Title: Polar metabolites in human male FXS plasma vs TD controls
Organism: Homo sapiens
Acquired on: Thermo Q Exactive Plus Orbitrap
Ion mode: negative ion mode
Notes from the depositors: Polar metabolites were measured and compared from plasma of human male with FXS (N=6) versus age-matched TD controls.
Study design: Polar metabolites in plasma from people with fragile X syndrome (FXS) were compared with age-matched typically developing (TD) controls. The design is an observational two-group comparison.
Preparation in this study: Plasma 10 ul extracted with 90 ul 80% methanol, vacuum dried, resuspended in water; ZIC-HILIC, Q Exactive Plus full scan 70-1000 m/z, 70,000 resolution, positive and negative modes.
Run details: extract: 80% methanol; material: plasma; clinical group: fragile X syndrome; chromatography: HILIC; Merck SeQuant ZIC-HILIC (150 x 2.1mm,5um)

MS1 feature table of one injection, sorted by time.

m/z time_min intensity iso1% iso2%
298.972 8.27 6.8e4 - -
453.928 8.27 2.3e5 - -
362.064 8.27 1.6e5 - -
405.100 8.27 8.9e4 16 -
297.973 8.29 6.3e5 - -
113.034 8.29 6.1e5 - -
158.008 8.29 4.8e5 - -
114.018 8.29 4.6e5 - -
487.179 8.29 4.5e5 20 4
124.002 8.29 2.4e5 - -
215.055 8.29 2.2e5 - -
257.078 8.29 2.0e5 - -
151.039 8.29 9.7e4 - -
100.984 8.29 8.9e4 - -
299.097 8.29 7.6e4 - -
299.969 8.29 7.0e4 - -
435.917 8.29 6.9e4 - -
275.023 8.31 6.6e5 14 -
341.109 8.31 6.3e5 - -
237.049 8.31 4.2e5 8 -
190.035 8.31 4.1e5 - -
266.089 8.31 1.9e5 - -
146.045 8.31 1.9e5 - -
94.976 8.31 1.9e5 - -
305.012 8.31 1.8e5 - -
197.056 8.31 1.7e5 - -
175.072 8.31 1.3e5 - -
148.014 8.31 1.2e5 - -
173.056 8.31 1.0e5 - -
329.124 8.31 8.9e4 - -
238.108 8.31 8.8e4 - -
453.124 8.31 8.1e4 - -
243.018 8.32 3.4e5 - -
377.086 8.32 1.3e5 - -
473.163 8.32 7.3e4 - -
557.184 8.34 6.7e5 20 8
171.077 8.34 5.0e5 - -
191.019 8.34 4.0e5 - -
194.905 8.34 3.3e5 - -
216.064 8.34 2.8e5 - -
